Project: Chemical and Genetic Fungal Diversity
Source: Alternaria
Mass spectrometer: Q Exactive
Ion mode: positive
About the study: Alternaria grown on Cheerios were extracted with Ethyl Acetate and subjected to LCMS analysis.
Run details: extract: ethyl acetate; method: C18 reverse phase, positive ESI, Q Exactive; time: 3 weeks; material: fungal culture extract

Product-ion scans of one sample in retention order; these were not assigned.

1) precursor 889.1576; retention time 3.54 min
550.0867 15
549.0823 72
537.0766 16
536.0749 27
532.0753 11
531.0710 44
523.1029 26
522.0958 12
518.0648 10
505.0915 19
504.0879 17
487.0832 11
476.0912 17
351.0156 13
333.0034 12
308.0336 11
307.0251 16
291.0255 21
290.0226 100
289.0148 20
276.0067 14
217.0849 15

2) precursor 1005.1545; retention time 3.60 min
683.0878 18
639.0989 15
595.1098 18
551.1210 16
548.1578 4
543.1522 13
533.1095 7
525.1417 27
507.1305 23
489.1201 11
471.1098 5
353.0531 27
335.0425 36
327.0738 31
317.0318 11
314.0689 8
309.0634 61
292.0563 7
291.0529 100
283.0842 7
273.0421 16
265.0737 8

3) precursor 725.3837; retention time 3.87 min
406.2266 12
405.2234 100
387.2129 15
361.1603 5
343.1496 2
247.1661 28
163.0361 3

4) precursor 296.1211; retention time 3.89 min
296.1198 14
278.1096 16
277.1057 54
260.0995 28
259.0936 100
257.0800 11
242.0887 15
241.0853 48
232.1058 6
231.1022 19
229.0852 9
219.1012 9
218.0886 17
217.0852 65
215.1071 8
213.0911 11
205.0853 22
203.1067 21
201.0905 6
193.0490 7
189.0905 6
69.0334 15

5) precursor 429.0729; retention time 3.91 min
429.0701 17
411.0587 6
389.0493 14
388.0463 100
387.2129 13
383.0403 7
370.0357 42
365.0303 17
347.0197 24
344.0568 24
329.0092 23
326.0460 9
321.0407 9
317.0095 12
303.0301 29
301.0145 13
298.9990 14
286.0228 6
285.0198 64
283.0031 6
267.0092 8
211.0747 12

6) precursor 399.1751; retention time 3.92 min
399.1752 100
382.1691 6
381.1656 47
363.0954 2
338.1607 4
337.1581 56
336.0848 1
259.1658 2
259.1297 9
242.1225 3
241.1190 34
240.1336 3
223.1072 4
163.0360 9
151.0363 3
95.0854 1
81.0696 1

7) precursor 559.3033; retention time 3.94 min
433.2155 13
412.0662 13
384.0715 9
366.0605 22
365.0574 8
301.1609 8
283.1503 21
271.1505 13
269.1348 8
257.1355 8
253.1399 11
239.1244 57
225.1088 43
223.1295 21
209.1142 10
207.0983 53
195.0984 100
177.0878 49
165.0878 66
163.0721 88
151.0722 17
136.0615 15

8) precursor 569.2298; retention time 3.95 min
569.2297 100
551.2206 6
541.2355 6
507.2302 3
496.2007 1
459.1644 3
458.1615 26
455.1974 2
363.1516 6
346.1459 2
335.1563 1
301.1527 2
287.0545 1
273.0742 1
272.0804 2
252.0832 3
247.0788 3
229.0675 3
200.0909 1
191.0694 2
153.0152 1
136.0617 3

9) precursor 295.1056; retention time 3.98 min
277.1022 9
276.0938 28
259.0872 22
258.0834 100
257.0801 5
248.0992 2
241.0858 7
240.0728 9
232.1045 4
231.0940 3
230.0886 24
229.0851 4
217.0854 8
214.0937 6
212.0781 5
205.0855 3
204.1095 3
203.1078 3
202.0937 8
199.0703 3
198.0629 4
69.0334 4

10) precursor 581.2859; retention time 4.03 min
552.2794 3
551.2757 20
520.2523 5
519.2496 36
369.1851 2
338.1604 4
337.1583 54
326.1609 7
325.1583 100
293.1323 20
281.1324 13
261.1062 20
250.1089 3
249.1063 69
237.1064 3
217.0806 2
205.0802 7
136.0614 3

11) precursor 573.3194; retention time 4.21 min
557.1245 3
556.1216 13
538.1123 2
512.1345 2
466.1278 4
315.1767 7
301.1609 19
284.1529 3
283.1505 60
273.0750 6
269.1347 5
253.1402 5
239.1243 8
237.1594 2
227.1238 3
208.1015 5
207.0983 100
195.0984 17
178.0915 4
177.0878 83
165.0878 12
163.0721 8

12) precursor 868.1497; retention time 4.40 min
508.0935 16
507.0907 100
489.0793 5
466.0838 7
465.0803 37
424.0727 10
423.0697 60
421.0912 4
398.0924 5
397.0904 40
362.0681 6
344.0561 4
341.0270 3
316.0638 4
315.0490 3
313.0690 2
274.0502 2
273.0388 6
193.0486 3
151.0388 6
111.0075 6
68.9970 3
